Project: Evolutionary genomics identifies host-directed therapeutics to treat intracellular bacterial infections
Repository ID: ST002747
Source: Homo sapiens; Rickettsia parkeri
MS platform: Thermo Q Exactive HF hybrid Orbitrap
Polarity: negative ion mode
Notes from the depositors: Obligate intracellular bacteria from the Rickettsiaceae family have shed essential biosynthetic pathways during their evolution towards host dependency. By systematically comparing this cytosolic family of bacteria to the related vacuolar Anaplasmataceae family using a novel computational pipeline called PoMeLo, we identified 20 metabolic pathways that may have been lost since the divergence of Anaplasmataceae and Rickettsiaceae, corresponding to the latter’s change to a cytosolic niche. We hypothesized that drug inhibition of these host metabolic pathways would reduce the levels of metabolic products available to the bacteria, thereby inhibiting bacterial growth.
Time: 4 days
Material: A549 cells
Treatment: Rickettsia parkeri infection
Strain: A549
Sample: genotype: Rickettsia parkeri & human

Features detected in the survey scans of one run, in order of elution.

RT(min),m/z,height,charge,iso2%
8.55,340.1401,1.3e5,-,-
8.56,193.0353,9.0e5,-,-
8.56,265.0207,2.1e5,-,-
8.56,318.1577,2.1e5,-,-
8.56,345.1715,1.1e5,-,-
8.56,265.0942,1.1e5,-,-
8.56,286.0680,9.3e4,-,-
8.57,229.0829,1.0e6,1,-
8.57,323.1892,2.1e5,-,-
8.57,131.0763,8.2e5,1,-
8.57,213.0493,3.4e5,-,-
8.57,313.1129,2.1e5,-,-
8.57,331.9953,1.6e5,1,-
8.57,304.0784,1.3e5,-,-
8.57,386.0584,9.2e4,-,-
8.58,165.0403,1.1e6,1,-
8.58,230.1145,1.0e6,1,-
8.58,248.0701,9.4e5,1,-
8.58,127.0512,8.1e5,1,-
8.58,61.9882,8.1e5,-,-
8.58,318.1443,7.5e5,1,-
8.58,218.0806,7.2e5,1,-
8.58,528.2049,5.6e5,1,-
8.58,128.0352,5.0e5,-,-
8.58,291.1309,4.4e5,-,-
8.58,243.0386,4.2e5,-,-
8.58,270.0520,4.0e5,-,-
8.58,186.0698,3.8e5,-,-
8.58,115.0036,3.5e5,-,-
8.58,146.0589,2.4e5,-,-
8.58,501.1822,2.4e5,-,-
8.58,339.0868,2.2e5,-,-
8.58,401.1185,2.1e5,-,-
8.58,396.0872,2.1e5,-,-
8.58,208.0518,1.7e5,-,-
8.58,322.1691,1.6e5,-,-
8.58,131.0541,1.6e5,-,-
8.58,181.0385,1.3e5,-,-
8.58,291.0211,1.1e5,-,-
8.58,290.9921,1.1e5,-,-
8.58,213.0889,1.1e5,-,-
8.58,244.1302,1.0e5,-,-
8.58,532.2294,1.0e5,-,-
8.58,453.0896,1.0e5,-,-
8.58,496.1507,9.9e4,-,-
8.59,428.1410,1.0e6,1,-
8.59,323.1757,9.0e5,1,-
8.59,126.9049,7.7e5,-,-
8.59,132.0826,6.0e5,-,-
8.59,151.0903,5.2e5,-,-
8.59,132.0604,5.2e5,-,-
8.59,300.1875,4.2e5,-,-
8.59,337.0269,3.9e5,1,-
8.59,130.0701,2.2e5,-,-
8.59,185.0066,2.0e5,-,-
8.59,148.0805,1.9e5,-,-
8.59,480.1122,1.8e5,-,-
8.59,506.2137,1.8e5,-,-
8.59,106.1033,1.5e5,-,-
8.59,289.1043,1.5e5,-,-
8.59,295.1561,1.4e5,-,-
8.59,188.0668,1.3e5,-,-
8.59,628.1856,1.0e5,-,-
8.60,407.1960,1.0e6,1,-
8.60,201.0880,7.0e5,1,-
8.60,402.1647,4.0e5,-,-
8.60,292.0724,2.6e5,-,-
8.60,250.0181,1.8e5,-,-
8.60,360.1410,9.7e4,-,-
8.61,354.0725,3.9e5,-,-
8.62,242.0798,1.1e6,1,-
8.62,370.0884,1.9e5,-,-
8.62,107.0540,6.7e5,-,-
8.63,343.9949,3.7e5,-,-
8.63,599.1477,1.1e5,-,-
8.63,361.1384,1.0e5,-,-
8.64,89.0244,1.1e6,-,-
8.64,153.0003,4.2e5,-,-
8.64,577.1654,3.7e5,1,-
8.64,172.0226,1.5e5,-,-
8.64,566.1131,1.2e5,-,-
8.64,284.0411,2.4e5,-,-
8.64,196.0614,2.4e5,-,-
8.64,440.0211,1.5e5,-,-
8.64,432.0545,1.3e5,-,-
8.65,80.0175,6.8e5,-,-
8.65,663.1146,6.2e5,1,-
8.65,216.0511,3.1e5,-,-
8.65,695.0519,2.3e5,-,-
8.65,106.0478,1.6e5,-,-
8.65,75.5134,1.3e5,-,-
8.65,482.0431,1.1e5,-,-
8.65,80.2668,1.1e5,-,-
8.65,75.5147,1.0e5,-,-
8.65,71.2392,9.7e4,-,-
8.65,410.0317,9.4e4,-,-
8.66,80.0160,8.0e5,-,-
8.66,368.9793,2.5e5,1,-
8.66,506.0547,1.8e5,-,-
8.66,479.0244,1.7e5,-,-
8.66,172.0614,1.5e5,-,-
8.66,71.2379,1.5e5,-,-
8.66,202.9973,1.4e5,-,-
8.67,110.0245,1.1e6,1,-
8.67,414.9849,5.0e5,1,-
8.67,217.0828,3.0e5,-,-
8.67,419.9871,3.0e5,1,14
8.67,111.0086,2.3e5,-,-
8.67,508.0710,2.3e5,-,-
8.67,122.5154,1.8e5,-,-
8.67,170.9909,1.6e5,-,-
8.67,242.1146,1.3e5,-,-
8.67,228.0989,1.2e5,-,-
8.67,833.1138,1.0e5,-,-
8.67,409.9581,9.4e4,-,-
8.67,243.0985,4.3e5,-,-
8.67,286.1883,4.3e5,1,-
8.67,512.0424,2.8e5,1,-
8.67,373.9815,1.7e5,-,-
8.67,490.2610,1.6e5,-,-
8.67,122.5183,1.2e5,-,-
8.67,231.9968,1.2e5,-,-
8.67,489.8537,1.1e5,-,-
8.67,543.9797,9.9e4,-,-
8.68,189.0880,3.3e5,-,-
8.69,249.9423,1.3e5,-,-
8.70,78.9590,5.8e5,-,-
8.70,91.0002,9.7e4,-,-
8.71,303.0122,7.7e5,1,-
8.71,365.0489,5.2e5,1,-
8.71,196.9760,4.7e5,-,-
8.71,236.9780,3.9e5,-,-
8.71,282.9836,3.1e5,-,-
8.71,113.0356,2.7e5,-,-
8.71,309.9187,1.9e5,1,-
8.71,436.9657,1.7e5,-,-
8.71,114.0195,1.7e5,-,-
8.71,199.0336,1.5e5,-,-
8.71,323.0264,1.4e5,-,-
8.71,301.0441,1.2e5,-,-
8.71,164.9569,1.2e5,-,-
8.71,229.0231,1.0e5,-,-
8.71,335.0384,1.0e5,-,-
8.72,308.9829,6.7e5,1,-
8.72,508.9869,5.0e5,1,-
8.72,263.9132,3.3e5,1,-
8.72,356.9995,3.2e5,-,-
8.72,360.9707,2.7e5,-,-
8.72,268.9156,2.6e5,-,-
8.72,231.9863,1.9e5,-,-
8.72,460.0546,9.8e4,-,-
8.74,258.1822,1.8e5,-,-
8.75,530.1666,1.1e5,-,-
8.75,321.0742,1.1e5,-,-
8.75,521.0354,1.0e5,-,-
8.75,467.9401,9.6e4,-,-
8.76,383.1143,8.1e5,1,-
8.76,338.0259,7.5e5,1,-
8.76,347.0183,6.8e5,-,-
8.76,318.0998,6.0e5,-,-
8.76,131.0540,6.0e5,-,-
8.76,130.0478,4.2e5,-,-
8.76,350.0372,3.9e5,-,-
8.76,320.1664,2.3e5,-,-
8.76,553.1125,2.3e5,-,-
8.76,168.0277,1.8e5,-,-
8.76,248.9895,1.4e5,-,-
8.76,120.9942,1.4e5,-,-
8.76,337.0627,1.4e5,-,-
8.76,98.9738,1.2e5,-,-
8.76,241.0111,1.2e5,-,-
8.76,613.1382,1.1e5,-,-
8.76,436.0032,1.1e5,-,-
8.76,508.0241,9.9e4,-,-
8.76,369.0002,9.9e4,-,-
8.76,105.0748,1.2e6,1,-
8.76,244.0227,1.0e6,1,-
8.76,293.0991,9.2e5,-,-
8.76,214.0332,6.1e5,-,-
8.76,286.9739,5.4e5,1,-
8.76,184.9856,5.2e5,-,-
8.76,147.0428,4.9e5,-,-
8.76,245.9706,4.6e5,-,-
8.76,115.0036,3.6e5,-,-
8.76,233.9299,3.5e5,-,-
8.76,334.0545,3.3e5,-,-
8.76,247.0414,3.1e5,-,-
8.76,296.1177,3.0e5,-,-
8.76,129.0387,2.7e5,-,-
8.76,233.9358,2.0e5,-,-
8.76,156.0666,1.9e5,-,-
8.76,341.0444,1.6e5,-,-
8.76,449.1050,1.6e5,-,-
8.76,517.0165,1.5e5,-,-
8.76,319.9521,1.5e5,-,-
8.76,289.9928,1.4e5,-,-
8.76,166.9751,1.2e5,-,-
8.76,129.0193,1.2e5,-,-
8.76,217.0520,1.0e5,-,-
8.76,337.0737,1.0e5,-,-
8.76,147.0156,1.0e5,-,-
8.76,115.0400,9.9e4,-,-
8.76,115.9206,9.9e4,-,-
8.76,205.0351,9.8e4,-,-
8.76,145.5498,9.3e4,-,-
8.76,185.9472,9.2e4,-,-
8.77,444.9953,1.4e5,-,-
8.77,458.9478,1.0e5,-,-
8.77,349.0190,9.8e4,-,-
8.78,90.9870,1.8e5,-,-
8.79,266.0046,2.9e5,-,-
8.79,369.9634,1.9e5,-,-
8.79,232.9314,1.0e6,-,-
8.79,229.9371,5.0e5,-,-
8.79,266.9676,4.7e5,-,-
8.79,96.9525,2.0e5,-,-
8.79,188.9416,1.7e5,-,-
8.79,354.9838,9.2e4,-,-
8.80,243.0275,1.8e5,-,-
8.80,146.0404,1.5e5,-,-
8.81,321.1415,3.4e5,-,-
8.81,286.1885,2.7e5,-,-
8.81,421.0660,2.0e5,-,-
8.81,186.9338,1.6e5,1,-
8.81,343.1234,1.1e5,-,-
8.81,375.0610,9.7e4,-,-
8.82,175.0723,7.2e5,-,-
8.82,219.0986,4.6e5,1,-
8.82,272.0654,4.3e5,-,-
8.82,349.1842,2.6e5,-,-
8.82,181.1324,2.4e5,-,-
8.82,267.1462,1.8e5,-,-
8.82,210.0651,1.4e5,-,-
8.82,389.0970,1.4e5,-,-
8.82,345.0706,1.3e5,-,-
8.83,242.0757,2.3e5,-,-
8.83,366.0682,1.1e5,-,-
8.83,320.0195,1.1e5,-,-
8.83,236.9781,3.1e5,-,-
8.83,326.1094,1.1e5,-,-
8.83,355.1357,9.8e4,-,-
8.84,349.0541,2.7e5,-,-
8.84,288.9497,1.7e5,-,-
8.84,319.9564,1.0e5,-,-
8.84,96.9879,9.7e4,-,-
8.85,242.0517,5.3e5,-,-
8.85,277.0328,1.8e5,-,-
8.85,293.0492,1.8e5,-,-
8.85,268.9157,1.7e5,-,-
8.86,136.8630,6.5e5,-,-
8.86,394.1120,2.1e5,-,-
8.86,292.1667,1.4e5,-,-
8.86,202.0833,1.1e5,-,-
8.86,384.0468,2.9e5,1,-
8.86,272.9922,1.7e5,-,-
8.86,138.8601,1.1e5,-,-
8.87,312.0256,2.7e5,1,-
8.87,387.0813,2.5e5,-,-
8.87,282.0360,2.5e5,-,-
8.87,334.0075,1.4e5,-,-
8.87,313.9735,1.2e5,-,-
8.87,390.8704,1.1e5,-,-
8.87,320.0910,9.9e4,-,-
8.87,246.9872,9.4e4,-,-
8.88,61.9882,9.4e5,-,-
8.90,162.8390,2.0e5,-,-
8.90,194.9464,1.6e5,-,-
8.90,160.8419,2.0e5,-,-
8.90,258.9158,1.1e5,-,-
8.91,91.0201,2.4e5,-,-
8.91,164.9570,2.4e5,-,-
8.92,478.0970,3.7e5,1,-
8.92,221.9028,2.6e5,-,-
8.92,286.1884,2.0e5,-,-
8.92,406.0758,1.2e5,-,-
8.92,371.0944,1.0e5,-,-
8.92,128.9595,9.7e4,-,-
8.92,344.0754,3.2e5,1,30
8.92,248.9219,1.4e5,-,-
8.92,168.9819,1.2e5,-,-
8.92,223.9000,1.0e5,-,-
8.92,432.0170,9.7e4,-,-
8.93,476.0748,4.8e5,1,-
8.93,400.0797,3.8e5,1,-
8.93,548.0960,3.2e5,1,-
8.93,498.0569,1.4e5,1,-
8.94,511.1071,1.2e5,1,-
8.95,387.1146,5.8e5,1,-
8.95,377.0858,3.4e5,-,-
8.95,404.1047,1.5e5,1,-
8.96,288.1202,6.2e5,1,-
8.96,269.1230,9.4e4,-,-
8.97,203.0673,8.6e5,1,-
8.97,89.0244,9.6e5,-,-
8.97,90.9875,2.5e5,-,-
8.97,196.8944,1.7e5,-,-
8.97,513.1228,9.3e4,-,-
8.98,78.9590,4.2e5,-,-
8.99,258.1823,5.5e5,1,-
8.99,268.9833,3.4e5,-,-
8.99,238.9939,2.1e5,-,-
8.99,480.1127,1.6e5,-,-
8.99,270.9313,1.3e5,-,-
8.99,290.9653,1.3e5,-,-
8.99,389.1307,1.1e5,-,-
8.99,381.0981,9.6e4,-,-
8.99,131.0461,5.6e5,1,-
8.99,341.0044,4.9e5,1,-
9.00,343.0201,5.2e5,1,-
9.00,466.0147,1.1e5,-,-
9.01,305.0282,1.4e5,-,-
9.01,234.0019,1.1e5,-,-
9.01,284.9997,1.0e5,-,-
9.02,367.0646,5.5e5,1,-
9.02,167.9971,5.1e5,-,-
9.02,444.0328,4.8e5,-,-
9.02,518.0697,4.7e5,1,-
9.02,492.0757,2.7e5,-,-
9.02,414.0434,2.4e5,-,-
9.02,516.0537,1.9e5,-,-
9.02,693.1197,1.5e5,1,-
9.02,445.9807,1.3e5,-,-
9.02,265.9291,1.2e5,-,-
9.02,301.0331,1.2e5,-,-
9.02,247.0935,4.4e5,-,-
9.02,175.0723,3.1e5,-,-
9.02,237.0186,1.8e5,-,-
9.02,675.1218,1.3e5,-,-
9.03,153.0004,5.0e5,-,-
9.04,653.1403,1.2e6,1,10
9.04,288.0661,1.3e5,-,-
9.04,369.0722,1.1e5,-,-
9.05,217.0829,1.9e5,-,-
9.05,502.1349,1.2e5,-,-
9.05,68.1299,9.7e4,-,-
9.05,89.0244,1.1e6,-,-
9.05,76.5195,7.7e5,-,-
9.05,76.5210,6.0e5,-,-
9.05,272.0889,5.8e5,1,-
9.05,635.1430,4.0e5,1,11
9.05,447.0045,2.1e5,1,-
9.05,101.0243,1.2e5,-,-
9.05,205.0352,9.8e4,-,-
9.06,667.0805,2.3e5,1,25
9.07,328.0584,8.7e5,1,6
9.07,359.9958,3.9e5,1,23
9.07,536.0957,3.4e5,1,-
9.07,711.1383,1.1e5,-,-
9.07,555.3151,9.3e4,-,-
9.07,216.0989,3.0e5,-,-
9.07,249.0549,2.8e5,-,-
9.07,426.0359,1.3e5,-,-
9.08,114.0559,2.3e5,-,-
9.08,134.0471,1.6e5,-,-
9.08,244.9524,1.5e5,-,-
9.08,417.0371,1.2e5,-,-
9.09,229.0829,8.8e5,1,-
9.09,338.9887,7.5e5,1,-
9.09,514.0382,4.2e5,-,-
9.09,193.0352,2.4e5,-,-
9.09,496.0413,1.2e5,-,-
9.09,166.9821,1.1e5,-,-
9.09,511.1071,1.1e5,-,-
9.10,445.1577,3.8e5,1,-
9.10,167.0137,2.9e5,-,-
9.10,630.1128,2.7e5,1,-
9.10,266.9001,2.0e5,-,-
9.10,613.1383,1.3e5,-,-
9.10,336.9733,1.0e6,1,3
9.10,148.9644,5.8e5,-,-
9.10,300.9968,4.6e5,-,-
9.10,361.0181,3.9e5,1,-
9.10,258.1823,3.3e5,1,-
9.10,166.9718,3.0e5,-,-
9.10,166.9683,1.6e5,-,-
9.10,356.9394,1.0e5,-,-
9.11,261.8976,4.1e5,1,-
9.11,246.9414,3.6e5,-,-
9.11,83.7398,2.3e5,-,-
9.11,83.7414,1.8e5,-,-
9.11,280.9678,1.0e5,-,-
9.11,670.0927,9.2e4,-,-
9.12,647.0651,2.7e5,1,-
9.12,203.0673,4.5e5,1,-
9.12,553.0483,1.8e5,1,-
9.12,233.0778,1.4e5,-,-
9.12,422.9536,1.3e5,-,-
9.12,247.0936,1.2e5,-,-
9.12,447.2099,9.9e4,-,-
9.13,166.9376,1.6e5,-,-
9.13,512.9934,1.3e5,-,-
9.13,442.9874,1.0e5,-,-
9.13,386.0247,1.0e5,-,-
9.14,132.8678,1.0e6,-,-
9.14,421.0057,6.9e5,1,-
9.14,307.9030,2.1e5,1,-
9.14,391.0161,2.0e5,-,-
9.14,352.9681,1.9e5,-,-
9.14,359.0030,1.5e5,-,-
9.14,188.9570,1.4e5,-,-
